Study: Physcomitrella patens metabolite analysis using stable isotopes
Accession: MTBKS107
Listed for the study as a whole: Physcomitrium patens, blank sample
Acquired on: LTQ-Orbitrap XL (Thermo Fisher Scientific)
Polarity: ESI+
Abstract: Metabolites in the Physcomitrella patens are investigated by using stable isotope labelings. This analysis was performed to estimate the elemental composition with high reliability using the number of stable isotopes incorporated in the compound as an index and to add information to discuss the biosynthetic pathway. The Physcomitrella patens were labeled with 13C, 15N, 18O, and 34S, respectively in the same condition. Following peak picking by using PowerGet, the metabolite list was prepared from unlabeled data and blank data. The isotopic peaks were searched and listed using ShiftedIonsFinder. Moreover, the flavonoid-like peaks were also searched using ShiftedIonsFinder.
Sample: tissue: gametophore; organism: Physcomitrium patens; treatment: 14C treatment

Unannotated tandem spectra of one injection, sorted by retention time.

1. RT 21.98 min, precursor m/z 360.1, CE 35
105.1: 16; 108.1: 3; 126.9: 45; 145.0: 13; 161.2: 37; 171.1: 3; 185.1: 17; 189.1: 100; 203.1: 50; 212.0: 5; 230.2: 19; 231.0: 80; 248.0: 65; 249.0: 31; 266.0: 60; 288.9: 63; 300.2: 3; 306.3: 5; 307.0: 61; 314.3: 3; 324.4: 13; 325.0: 51; 341.4: 5; 342.2: 11; 350.9: 7

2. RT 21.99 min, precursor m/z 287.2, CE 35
86.1: 65; 87.1: 17; 123.2: 3; 126.1: 15; 127.2: 3; 130.1: 31; 131.2: 6; 132.1: 89; 133.1: 19; 140.1: 6; 141.1: 7; 148.1: 5; 159.1: 3; 172.2: 2; 182.2: 66; 183.3: 28; 186.1: 2; 200.1: 91; 201.2: 44; 210.1: 2; 227.5: 3; 228.2: 23; 229.3: 10; 241.2: 96; 242.2: 68; 244.6: 3; 252.0: 9; 257.9: 5; 268.1: 7; 269.5: 37; 270.2: 100; 271.2: 3; 277.5: 3; 278.5: 4

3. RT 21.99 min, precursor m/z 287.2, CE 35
86.1: 27; 87.1: 11; 112.1: 2; 126.1: 3; 127.1: 3; 130.1: 15; 131.0: 7; 132.2: 34; 133.1: 19; 140.1: 2; 141.1: 4; 148.1: 5; 158.8: 3; 182.3: 9; 183.2: 24; 200.1: 24; 201.2: 36; 211.1: 2; 228.2: 6; 229.3: 12; 241.4: 14; 242.3: 68; 252.0: 11; 270.1: 100; 271.2: 3; 279.6: 2

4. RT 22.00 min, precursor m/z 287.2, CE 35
86.1: 15; 87.1: 14; 88.0: 4; 99.2: 2; 127.2: 4; 130.1: 6; 131.1: 9; 132.2: 20; 133.1: 20; 134.2: 8; 141.2: 5; 149.2: 2; 182.2: 3; 183.1: 13; 184.4: 28; 185.2: 34; 200.2: 7; 201.1: 22; 202.2: 26; 203.0: 4; 229.2: 7; 230.3: 11; 242.4: 25; 243.3: 58; 253.0: 7; 271.1: 100; 279.9: 6

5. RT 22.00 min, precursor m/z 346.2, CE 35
118.0: 4; 130.1: 13; 132.1: 18; 144.1: 2; 146.2: 3; 159.1: 53; 160.2: 2; 166.1: 2; 170.1: 4; 182.2: 3; 183.1: 2; 185.1: 28; 186.4: 4; 187.1: 28; 188.1: 42; 195.1: 3; 199.1: 6; 205.1: 22; 213.1: 4; 214.2: 7; 215.1: 6; 231.1: 84; 241.1: 30; 242.2: 17; 243.2: 2; 259.1: 100; 269.3: 2; 270.2: 4; 287.1: 11; 300.2: 7; 328.2: 9

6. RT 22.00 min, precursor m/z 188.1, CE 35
146.1: 3; 170.1: 100

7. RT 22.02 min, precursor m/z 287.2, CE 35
86.1: 79; 87.1: 10; 97.0: 4; 112.0: 4; 123.1: 3; 126.1: 7; 127.2: 3; 130.1: 30; 131.1: 9; 132.1: 89; 133.1: 26; 140.4: 4; 141.1: 5; 148.1: 2; 149.1: 2; 182.2: 55; 183.3: 28; 186.1: 3; 187.8: 2; 200.1: 100; 201.2: 35; 215.2: 4; 227.0: 4; 228.2: 23; 229.2: 9; 241.3: 77; 242.3: 66; 251.3: 3; 252.2: 6; 258.0: 2; 268.1: 6; 269.2: 18; 270.1: 98

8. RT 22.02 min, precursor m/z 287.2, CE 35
86.1: 22; 87.1: 15; 97.0: 2; 112.1: 2; 126.2: 3; 127.2: 5; 130.1: 12; 131.1: 7; 132.1: 41; 133.2: 23; 141.1: 6; 148.1: 4; 182.2: 13; 183.1: 24; 200.1: 24; 201.1: 41; 211.1: 3; 228.3: 7; 229.2: 11; 241.2: 11; 242.2: 67; 252.1: 5; 270.1: 100

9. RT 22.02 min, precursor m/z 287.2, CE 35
86.0: 19; 87.1: 16; 88.1: 5; 127.1: 3; 128.3: 3; 130.0: 6; 131.1: 10; 132.1: 24; 133.1: 26; 134.1: 10; 141.1: 4; 171.2: 4; 182.2: 4; 183.2: 12; 184.2: 21; 185.1: 40; 200.1: 6; 201.2: 25; 202.1: 31; 203.1: 5; 211.0: 2; 229.2: 10; 230.2: 10; 242.4: 27; 243.4: 54; 245.3: 2; 253.1: 4; 271.2: 100; 280.0: 10

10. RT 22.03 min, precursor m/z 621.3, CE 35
466.2: 3; 484.2: 8; 559.3: 22; 603.2: 100

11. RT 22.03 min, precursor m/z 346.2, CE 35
118.2: 2; 130.1: 16; 132.0: 17; 144.0: 3; 146.2: 3; 159.1: 54; 165.1: 4; 166.0: 3; 169.0: 2; 170.1: 4; 183.2: 4; 184.2: 5; 185.1: 29; 186.1: 3; 187.2: 23; 188.1: 38; 195.1: 3; 199.2: 6; 205.1: 19; 213.1: 4; 214.1: 6; 215.2: 5; 231.1: 72; 241.2: 28; 242.2: 14; 259.2: 100; 260.3: 3; 267.7: 2; 269.2: 3; 270.3: 3; 287.1: 14; 300.2: 9; 310.3: 6; 328.1: 14; 330.9: 2; 336.7: 4

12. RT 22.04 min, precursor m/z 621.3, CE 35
466.2: 3; 484.2: 5; 485.3: 2; 559.3: 20; 560.3: 11; 603.2: 100; 604.2: 47

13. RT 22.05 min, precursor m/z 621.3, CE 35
466.2: 2; 467.2: 2; 484.2: 6; 485.3: 4; 559.3: 12; 560.3: 23; 603.2: 38; 604.2: 100

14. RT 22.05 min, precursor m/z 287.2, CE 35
86.1: 59; 97.0: 3; 112.0: 5; 126.1: 14; 130.1: 33; 132.1: 71; 140.0: 4; 168.0: 2; 182.2: 56; 200.1: 100; 210.2: 3; 228.2: 26; 241.2: 69; 259.1: 2; 269.2: 17; 287.2: 2

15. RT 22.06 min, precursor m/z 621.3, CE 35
484.7: 2; 485.4: 3; 486.3: 2; 560.2: 11; 561.3: 17; 604.2: 32; 605.2: 100

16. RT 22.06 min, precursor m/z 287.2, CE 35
86.0: 28; 87.1: 14; 126.0: 5; 127.1: 3; 130.0: 14; 131.0: 9; 132.2: 31; 133.2: 27; 148.2: 3; 182.2: 13; 183.2: 32; 200.2: 23; 201.1: 51; 227.9: 7; 229.1: 17; 241.3: 7; 242.3: 77; 243.2: 2; 252.1: 8; 270.1: 100; 279.2: 4

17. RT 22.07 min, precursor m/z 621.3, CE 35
466.2: 2; 484.1: 4; 559.3: 17; 560.3: 9; 603.2: 100; 604.2: 46

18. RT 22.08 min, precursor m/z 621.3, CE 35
485.2: 3; 559.2: 4; 560.3: 18; 604.1: 100

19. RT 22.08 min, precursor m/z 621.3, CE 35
485.2: 4; 486.3: 3; 560.5: 11; 561.4: 17; 604.4: 56; 605.2: 100

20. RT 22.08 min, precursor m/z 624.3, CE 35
486.3: 2; 561.3: 5; 562.4: 17; 605.4: 22; 606.2: 100

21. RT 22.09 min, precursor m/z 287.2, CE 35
86.1: 57; 97.1: 2; 112.0: 3; 126.1: 11; 130.1: 25; 132.1: 82; 140.2: 4; 182.2: 63; 200.1: 100; 203.1: 3; 210.1: 2; 228.2: 23; 241.3: 74; 259.2: 3; 269.1: 17; 278.7: 6; 287.1: 5

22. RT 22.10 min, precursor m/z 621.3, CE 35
466.2: 2; 484.2: 4; 559.3: 18; 560.3: 10; 603.2: 100; 604.2: 47

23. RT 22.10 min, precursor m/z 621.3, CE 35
484.2: 3; 485.3: 3; 559.4: 8; 560.3: 19; 603.4: 33; 604.3: 100

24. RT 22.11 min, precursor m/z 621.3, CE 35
485.3: 3; 486.3: 3; 560.4: 7; 561.3: 18; 604.4: 26; 605.2: 100

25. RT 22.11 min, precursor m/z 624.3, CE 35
486.2: 2; 561.6: 5; 562.3: 14; 606.1: 100

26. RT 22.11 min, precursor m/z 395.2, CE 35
127.1: 2; 129.1: 15; 147.0: 57; 230.6: 5; 231.2: 6; 247.2: 2; 248.5: 5; 249.1: 13; 259.3: 3; 260.2: 4; 263.0: 4; 263.9: 3; 307.2: 3; 335.3: 2; 341.1: 3; 348.4: 4; 349.2: 3; 350.1: 3; 351.1: 3; 358.9: 16; 363.2: 4; 364.4: 6; 365.3: 5; 376.3: 35; 377.0: 100; 378.2: 3; 379.9: 3; 385.5: 12; 386.2: 7

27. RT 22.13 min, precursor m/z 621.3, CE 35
466.2: 2; 484.1: 5; 559.3: 19; 560.3: 11; 603.2: 100; 604.2: 48

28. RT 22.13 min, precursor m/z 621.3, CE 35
466.2: 2; 484.2: 6; 485.2: 4; 559.3: 11; 560.3: 20; 603.2: 43; 604.2: 100

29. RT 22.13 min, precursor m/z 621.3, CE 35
485.2: 3; 486.3: 3; 560.6: 9; 561.4: 18; 604.3: 24; 605.3: 100

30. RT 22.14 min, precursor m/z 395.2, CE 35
127.0: 3; 129.1: 8; 147.0: 35; 230.3: 4; 231.0: 11; 236.4: 3; 247.1: 4; 248.8: 11; 259.3: 3; 260.3: 2; 261.2: 2; 263.1: 5; 264.1: 5; 307.2: 3; 321.2: 4; 323.2: 3; 330.5: 2; 333.2: 2; 334.2: 2; 335.3: 2; 340.9: 3; 348.2: 4; 350.3: 6; 359.0: 11; 362.7: 2; 364.2: 9; 365.3: 7; 366.2: 3; 376.0: 20; 377.0: 100; 378.3: 4; 379.9: 2; 381.2: 5; 386.0: 19

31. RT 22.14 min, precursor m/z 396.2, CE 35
129.1: 10; 147.0: 51; 148.0: 5; 231.8: 13; 249.1: 5; 250.0: 15; 334.2: 4; 342.0: 5; 359.2: 2; 360.1: 11; 377.4: 36; 378.0: 100; 386.7: 2; 387.3: 3

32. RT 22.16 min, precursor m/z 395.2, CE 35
127.1: 3; 129.2: 16; 147.0: 75; 230.9: 15; 249.0: 23; 333.0: 5; 340.5: 3; 341.2: 5; 359.0: 10; 376.3: 31; 377.0: 100

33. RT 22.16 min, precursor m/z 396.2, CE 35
129.0: 8; 146.4: 4; 147.0: 42; 148.1: 5; 231.1: 3; 232.0: 10; 249.5: 7; 250.1: 11; 334.1: 2; 342.0: 4; 359.9: 9; 377.3: 15; 378.0: 100

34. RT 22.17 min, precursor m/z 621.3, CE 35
466.3: 3; 484.2: 5; 559.3: 24; 603.2: 100

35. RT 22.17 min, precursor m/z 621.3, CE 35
484.2: 4; 485.3: 4; 559.4: 7; 560.3: 21; 603.3: 17; 604.2: 100

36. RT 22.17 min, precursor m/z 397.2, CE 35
129.0: 11; 147.0: 44; 148.1: 7; 232.1: 6; 233.1: 6; 248.5: 2; 249.2: 4; 250.0: 6; 251.0: 6; 259.3: 3; 261.2: 2; 265.2: 2; 311.0: 8; 313.3: 4; 333.2: 3; 335.4: 3; 336.2: 3; 338.3: 2; 342.0: 2; 349.6: 5; 351.1: 7; 352.1: 6; 353.2: 4; 360.0: 8; 361.1: 4; 366.4: 4; 377.2: 11; 378.1: 100; 379.0: 62; 381.1: 15; 382.2: 11; 383.3: 3; 387.0: 8; 387.7: 6; 388.3: 8; 391.0: 2

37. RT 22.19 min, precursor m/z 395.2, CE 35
127.0: 3; 129.1: 19; 147.1: 96; 231.0: 15; 248.4: 2; 249.1: 22; 333.1: 5; 341.1: 6; 358.2: 2; 359.1: 9; 376.3: 22; 377.0: 100

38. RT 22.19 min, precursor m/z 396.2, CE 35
129.0: 18; 147.0: 67; 148.1: 7; 231.1: 4; 232.1: 13; 249.2: 4; 250.0: 18; 334.2: 3; 341.9: 6; 359.3: 3; 360.1: 9; 377.3: 39; 378.0: 100; 381.2: 3; 387.2: 3

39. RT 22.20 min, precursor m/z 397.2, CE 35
129.1: 10; 147.0: 74; 148.0: 11; 197.3: 3; 231.1: 3; 232.1: 6; 233.2: 9; 248.2: 2; 249.1: 6; 249.9: 8; 251.1: 14; 261.5: 3; 265.1: 3; 273.9: 2; 308.2: 3; 310.2: 5; 311.1: 4; 313.0: 4; 330.0: 3; 334.1: 3; 335.1: 4; 342.2: 4; 343.1: 3; 350.0: 4; 351.1: 5; 352.2: 9; 360.3: 8; 361.2: 4; 367.4: 3; 377.5: 16; 378.2: 100; 379.1: 87; 380.0: 4; 381.2: 17; 382.2: 17; 387.8: 22

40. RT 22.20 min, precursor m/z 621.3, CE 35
466.2: 3; 484.2: 6; 559.3: 22; 603.2: 100
